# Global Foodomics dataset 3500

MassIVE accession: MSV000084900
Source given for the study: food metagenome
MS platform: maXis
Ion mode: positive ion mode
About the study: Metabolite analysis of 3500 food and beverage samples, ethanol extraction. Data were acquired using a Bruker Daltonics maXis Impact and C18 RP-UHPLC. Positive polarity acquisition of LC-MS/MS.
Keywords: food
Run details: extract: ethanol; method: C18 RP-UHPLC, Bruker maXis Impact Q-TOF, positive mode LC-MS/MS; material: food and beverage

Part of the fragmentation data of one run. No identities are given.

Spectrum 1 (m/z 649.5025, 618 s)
109.1032 (1), 181.0713 (1), 184.0729 (1), 195.0853 (1), 263.2368 (1), 279.2289 (1), 313.2745 (2), 335.2219 (1), 337.2354 (7), 338.2410 (1), 339.2926 (1), 355.2887 (1), 391.2525 (1), 393.2634 (5), 394.2627 (1), 395.2654 (1), 519.4047 (1), 646.4836 (1), 647.4833 (18), 649.5015 (100)

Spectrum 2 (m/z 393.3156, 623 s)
95.0857 (3), 109.1006 (6), 123.1160 (3), 143.0864 (3), 155.0871 (2), 157.1005 (2), 171.1183 (2), 173.1003 (5), 174.1031 (3), 183.1184 (6), 184.1202 (2), 185.1271 (2), 195.1163 (2), 197.1306 (5), 199.1161 (3), 200.1150 (3), 201.1282 (2), 209.1349 (4), 211.1495 (3), 213.1282 (4), 214.1344 (5), 215.1436 (6), 224.1570 (8), 225.1634 (5), 227.1419 (3), 241.1576 (5), 251.1802 (3), 253.1585 (24), 254.1607 (5), 267.1728 (8), 268.1821 (100), 269.1875 (22), 270.1891 (2), 390.3660 (2), 391.4077 (14), 393.3156 (55)

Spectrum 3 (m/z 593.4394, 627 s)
115.0877 (26), 209.1153 (15), 307.1106 (14), 310.3164 (7), 333.2912 (6), 351.3015 (20), 352.3021 (6), 363.1729 (35), 364.1728 (11), 371.2767 (5), 383.3164 (11), 391.2443 (7), 393.2766 (6), 399.3090 (7), 411.3496 (12), 412.3517 (8), 419.2351 (23), 420.2383 (7), 421.2942 (11), 447.3077 (16), 448.3133 (6), 475.2975 (11), 476.3030 (6), 497.2781 (20), 590.4699 (7), 591.4226 (100), 593.4376 (94)

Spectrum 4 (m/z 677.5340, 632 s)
124.9977 (2), 184.0749 (59), 185.0784 (3), 195.0849 (2), 335.2628 (2), 337.2367 (2), 339.2470 (3), 339.2888 (4), 341.3057 (2), 391.2463 (2), 392.2460 (2), 393.2628 (5), 394.2649 (2), 395.2850 (3), 577.5192 (2), 674.5066 (15), 675.3788 (2), 675.5165 (51), 677.5320 (100)

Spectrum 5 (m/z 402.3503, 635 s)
95.0516 (1), 107.0487 (1), 108.0582 (4), 109.0658 (4), 121.0641 (4), 123.0427 (2), 124.0514 (2), 125.0618 (1), 135.0776 (1), 136.0517 (30), 137.0597 (100), 138.0667 (42), 139.0690 (4), 149.0592 (3), 149.0958 (4), 150.0681 (13), 151.0746 (4), 159.0798 (2), 163.0762 (10), 164.0825 (1), 177.0910 (68), 178.0952 (10), 179.1005 (2), 191.1064 (8), 192.1140 (2), 206.1281 (1), 359.2959 (2), 402.3498 (47)

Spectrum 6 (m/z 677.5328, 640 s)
184.0735 (9), 185.0799 (1), 339.2516 (5), 340.2561 (1), 393.2557 (1), 395.2768 (7), 396.2820 (1), 493.2550 (1), 494.2547 (1), 549.3127 (2), 550.3194 (1), 605.3742 (1), 606.3690 (1), 661.4406 (1), 662.4363 (1), 674.5109 (2), 675.5167 (13), 677.5326 (100)

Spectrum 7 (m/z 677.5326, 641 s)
109.1029 (1), 132.1017 (1), 184.0736 (12), 321.2388 (1), 339.2507 (2), 339.2875 (2), 340.2570 (1), 393.2602 (1), 395.2775 (13), 396.2816 (3), 493.2580 (2), 494.2551 (1), 495.2656 (2), 549.3104 (2), 550.3123 (1), 567.3311 (1), 576.5087 (1), 577.5169 (1), 605.3773 (2), 606.3854 (2), 607.3877 (1), 623.3945 (1), 661.4397 (3), 662.4319 (1), 674.5099 (4), 674.5757 (1), 675.5166 (22), 677.5330 (100)

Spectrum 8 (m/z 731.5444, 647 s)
86.0975 (1), 124.9995 (1), 184.0735 (49), 185.0765 (3), 186.0766 (1), 451.3040 (48), 452.3062 (13), 453.3109 (2), 728.5235 (3), 729.5277 (3), 731.5435 (100)

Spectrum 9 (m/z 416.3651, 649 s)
122.0733 (3), 123.0807 (4), 135.0804 (2), 137.0588 (1), 138.0676 (1), 149.0979 (1), 150.0676 (20), 151.0756 (100), 152.0808 (14), 153.0844 (1), 163.0762 (2), 164.0838 (3), 177.0920 (6), 191.1076 (17), 192.1105 (3), 205.1240 (3), 416.3654 (22)

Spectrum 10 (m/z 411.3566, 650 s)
109.0624 (5), 123.0826 (3), 150.0665 (14), 151.0753 (100), 152.0810 (6), 163.0743 (3), 177.0926 (13), 191.1070 (15), 205.1240 (5), 409.3500 (2), 411.3583 (5)

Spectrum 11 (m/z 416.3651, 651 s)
107.0484 (1), 122.0736 (2), 123.0811 (4), 135.0804 (1), 137.0614 (1), 149.0948 (2), 150.0685 (17), 151.0758 (100), 152.0808 (12), 153.0827 (1), 163.0766 (2), 163.1135 (1), 164.0836 (2), 176.0812 (1), 177.0916 (5), 191.1066 (17), 192.1102 (2), 205.1228 (3), 416.3654 (18)

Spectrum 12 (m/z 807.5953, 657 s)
184.0742 (2), 525.3409 (18), 526.3448 (5), 527.3459 (1), 599.5026 (1), 805.5870 (1), 807.5966 (100)

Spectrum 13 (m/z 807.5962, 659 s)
184.0734 (1), 525.3407 (22), 526.3452 (6), 527.3457 (1), 807.5961 (100)

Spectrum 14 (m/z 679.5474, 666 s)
132.1035 (1), 184.0703 (2), 337.2702 (1), 339.2522 (8), 340.2533 (1), 341.3098 (2), 395.2769 (5), 396.2903 (1), 551.3345 (1), 607.3983 (1), 676.5145 (2), 676.5472 (2), 677.5013 (2), 677.5406 (3), 679.5502 (100)

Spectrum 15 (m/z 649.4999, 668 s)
109.1103 (2), 124.0865 (3), 183.1770 (3), 209.1123 (5), 211.1339 (2), 237.1479 (9), 239.1621 (2), 261.2228 (2), 265.1743 (3), 279.2350 (3), 293.2097 (7), 321.2333 (3), 335.2578 (2), 339.2889 (12), 353.2726 (4), 383.3232 (2), 411.3513 (4), 419.2764 (6), 421.2900 (5), 422.3014 (2), 439.3756 (3), 440.3990 (3), 447.3031 (4), 449.3263 (9), 450.3314 (5), 461.3597 (3), 475.3409 (2), 503.3786 (4), 537.4492 (2), 559.4322 (6), 561.4496 (3), 646.4437 (2), 646.5007 (6), 647.3555 (3), 647.4878 (94), 649.5023 (100)

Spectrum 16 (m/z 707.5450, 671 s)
95.0858 (1), 124.0855 (2), 181.0735 (6), 337.2767 (3), 451.3048 (35), 452.3107 (10), 453.3124 (2), 549.4063 (2), 573.4865 (2), 704.4993 (1), 704.5647 (2), 705.3626 (1), 705.4924 (2), 705.5245 (2), 707.5422 (100)

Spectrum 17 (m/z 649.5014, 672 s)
95.0852 (1), 109.1023 (1), 135.1195 (2), 153.1257 (2), 183.1753 (5), 184.1797 (1), 209.1151 (4), 211.1297 (4), 212.1364 (1), 227.1633 (2), 237.1471 (1), 257.2099 (2), 258.2151 (1), 265.1786 (1), 353.2733 (1), 410.3340 (1), 411.3426 (2), 425.3252 (2), 427.3422 (10), 428.3448 (3), 439.3784 (10), 440.3792 (3), 441.3770 (1), 447.3075 (5), 448.3136 (1), 449.3240 (18), 450.3258 (4), 451.3324 (1), 461.3629 (5), 462.3664 (2), 475.3370 (1), 477.3633 (1), 608.4200 (2), 609.4267 (1), 647.4863 (34), 649.5019 (100)

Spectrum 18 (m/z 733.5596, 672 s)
120.9704 (1), 164.0080 (2), 184.0748 (1), 263.2322 (1), 451.3035 (35), 452.3061 (10), 453.3070 (1), 573.4858 (2), 595.4737 (2), 596.4717 (1), 599.5015 (2), 693.4472 (1), 731.5419 (1), 733.5591 (100)

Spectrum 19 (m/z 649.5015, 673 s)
95.0870 (1), 109.1025 (1), 135.1177 (2), 153.1275 (2), 183.1741 (4), 184.1779 (1), 209.1164 (5), 211.1301 (5), 237.1487 (2), 239.1618 (1), 257.2116 (2), 265.1771 (1), 355.2875 (1), 393.2735 (1), 410.3304 (1), 411.3468 (2), 419.2730 (1), 421.2959 (1), 425.3261 (1), 427.3423 (7), 428.3452 (1), 429.3533 (1), 439.3796 (8), 440.3840 (4), 441.3866 (1), 447.3074 (4), 448.3164 (1), 449.3238 (20), 450.3279 (5), 461.3622 (5), 462.3682 (2), 475.3380 (1), 477.3536 (1), 503.3672 (1), 647.4869 (36), 649.5021 (100)

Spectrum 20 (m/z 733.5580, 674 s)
120.9659 (3), 121.1022 (1), 164.0091 (5), 184.0737 (3), 185.0756 (1), 337.2718 (1), 451.3047 (36), 452.3078 (10), 453.3106 (2), 573.4869 (5), 574.5036 (2), 595.4659 (6), 596.4749 (2), 599.5092 (5), 693.4534 (3), 694.4458 (2), 730.5372 (1), 731.5381 (3), 733.5594 (100)

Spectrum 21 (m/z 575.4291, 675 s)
99.0807 (7), 265.2563 (4), 271.1916 (19), 272.1970 (3), 293.1698 (7), 325.2368 (5), 409.3305 (4), 437.3649 (19), 438.3697 (5), 459.3434 (5), 460.3510 (3), 465.3930 (6), 573.4280 (4), 573.4890 (6), 575.4269 (100)

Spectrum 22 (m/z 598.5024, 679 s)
135.1207 (19), 263.2360 (17), 299.2206 (100), 317.2080 (18), 321.2013 (24), 407.3142 (41), 491.4170 (33)

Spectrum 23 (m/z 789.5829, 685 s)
101.0706 (2), 124.0880 (2), 125.0906 (2), 184.0737 (27), 185.0777 (2), 195.0014 (2), 507.3296 (14), 508.3357 (4), 509.3345 (2), 785.5011 (2), 785.5532 (2), 786.0546 (3), 786.5015 (5), 786.5790 (4), 787.5064 (2), 787.5711 (5), 789.5848 (100)

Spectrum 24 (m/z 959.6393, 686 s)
206.1400 (5), 307.2626 (6), 591.3631 (5), 707.4467 (6), 765.4999 (6), 871.5813 (5), 872.0611 (6), 872.5621 (6), 955.6261 (7), 956.6577 (12), 957.6438 (10), 959.6411 (100)

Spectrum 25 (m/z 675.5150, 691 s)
184.0730 (4), 237.1459 (9), 265.1749 (3), 293.2049 (4), 319.2261 (3), 323.2420 (3), 337.2715 (5), 339.2901 (3), 355.2851 (3), 383.3196 (6), 447.3018 (5), 448.3082 (4), 475.3381 (9), 531.4135 (3), 673.4976 (43), 675.5161 (100)

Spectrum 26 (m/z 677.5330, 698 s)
237.1511 (11), 293.2126 (9), 295.2238 (4), 321.2384 (5), 419.2821 (4), 439.3839 (8), 453.3582 (4), 455.3799 (5), 461.3553 (5), 475.3400 (9), 477.3499 (8), 587.4722 (5), 674.5391 (4), 675.5187 (100), 677.5332 (90)

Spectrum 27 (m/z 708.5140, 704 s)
363.1737 (2), 439.2072 (9), 440.2072 (4), 495.1642 (2), 495.2675 (64), 496.2710 (22), 497.2699 (2), 551.2488 (4), 551.3308 (92), 552.3335 (35), 553.3280 (8), 573.4918 (2), 577.4463 (2), 607.3091 (3), 607.3909 (100), 608.3940 (42), 609.4026 (10), 610.3985 (2), 663.4531 (91), 664.4584 (50), 665.4612 (8), 666.4573 (1), 705.5451 (3), 706.5693 (1), 708.5056 (4)

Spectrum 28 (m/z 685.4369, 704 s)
685.4366 (100)

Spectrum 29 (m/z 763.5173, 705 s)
59.0631 (1), 97.0769 (2), 98.0720 (2), 100.1127 (1), 101.0716 (100), 102.0744 (6), 120.9670 (5), 164.0085 (16), 195.0030 (2), 439.2252 (2), 451.3052 (1), 457.2339 (3), 599.5055 (7), 600.5110 (4), 607.3876 (1), 621.4864 (14), 622.4902 (6), 623.4949 (1), 719.4607 (9), 720.4673 (2), 721.4736 (1), 761.5887 (4), 763.5060 (6)

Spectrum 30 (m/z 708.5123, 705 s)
383.1425 (2), 439.2045 (11), 440.2095 (3), 495.1609 (1), 495.2662 (75), 496.2693 (26), 497.2743 (4), 551.3303 (98), 552.2275 (2), 552.3328 (32), 553.3344 (7), 573.4884 (2), 607.3927 (100), 608.3941 (45), 609.3935 (8), 610.4017 (2), 663.4529 (82), 664.4572 (42), 665.4635 (9), 666.4673 (2), 705.5435 (2), 708.5195 (2)

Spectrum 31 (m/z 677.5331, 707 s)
95.0871 (2), 183.1775 (6), 209.1120 (3), 211.1321 (4), 237.1456 (10), 383.1414 (4), 439.2056 (15), 439.3807 (5), 440.2078 (5), 449.3240 (7), 453.3542 (3), 455.3739 (4), 467.4122 (5), 475.3424 (7), 477.3504 (5), 478.3676 (4), 489.4029 (3), 495.2675 (88), 496.2706 (18), 551.2543 (3), 551.3275 (100), 552.3326 (28), 553.3384 (3), 607.3912 (98), 608.3935 (27), 609.3987 (4), 663.4579 (53), 664.4566 (19), 665.4528 (3), 675.5181 (72), 677.5315 (93)

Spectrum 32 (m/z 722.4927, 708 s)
439.2055 (4), 440.2051 (1), 495.2669 (16), 496.2677 (6), 551.3301 (22), 552.3306 (8), 553.3359 (1), 607.3921 (20), 608.3948 (9), 609.4020 (1), 663.4551 (15), 664.4630 (7), 665.4606 (1), 685.4359 (100), 686.4391 (29), 687.4432 (2)

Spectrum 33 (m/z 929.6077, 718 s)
283.2616 (13), 311.2963 (13), 312.2999 (3), 886.0831 (4), 929.6089 (100)

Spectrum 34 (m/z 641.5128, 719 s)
641.4301 (4), 641.5125 (100)

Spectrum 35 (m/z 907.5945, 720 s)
283.2619 (15), 284.2689 (4), 311.2937 (13), 601.5251 (4), 602.5270 (3), 905.5895 (3), 907.5973 (100)

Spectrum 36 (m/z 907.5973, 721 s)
283.2632 (13), 284.2684 (3), 311.2976 (9), 312.2898 (4), 601.5298 (8), 602.5201 (4), 905.5234 (5), 905.6423 (2), 907.5961 (100)

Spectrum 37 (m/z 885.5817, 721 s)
89.0586 (3), 265.0118 (2), 283.0191 (81), 283.2632 (7), 284.0215 (9), 284.2646 (3), 311.2938 (4), 601.5218 (10), 602.5265 (5), 603.5329 (4), 623.4994 (5), 624.5037 (3), 882.6561 (3), 883.5303 (21), 883.6335 (3), 885.5844 (100)

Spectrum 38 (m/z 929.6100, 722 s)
283.2617 (11), 311.2976 (6), 312.3005 (8), 326.0602 (6), 866.6612 (4), 867.6707 (3), 927.6340 (4), 929.6097 (100)

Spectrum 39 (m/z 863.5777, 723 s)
283.2643 (7), 284.2687 (3), 311.2905 (6), 312.2965 (4), 601.5217 (11), 602.5244 (4), 861.5737 (3), 861.6371 (4), 863.5694 (100)

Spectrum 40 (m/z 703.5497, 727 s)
237.1461 (3), 293.2121 (4), 321.2437 (12), 322.2466 (3), 383.3177 (7), 425.3235 (2), 447.3105 (7), 465.4014 (3), 503.3810 (7), 504.3837 (3), 505.3854 (4), 593.5248 (2), 615.4916 (4), 700.5537 (3), 701.5362 (14), 703.5474 (100)
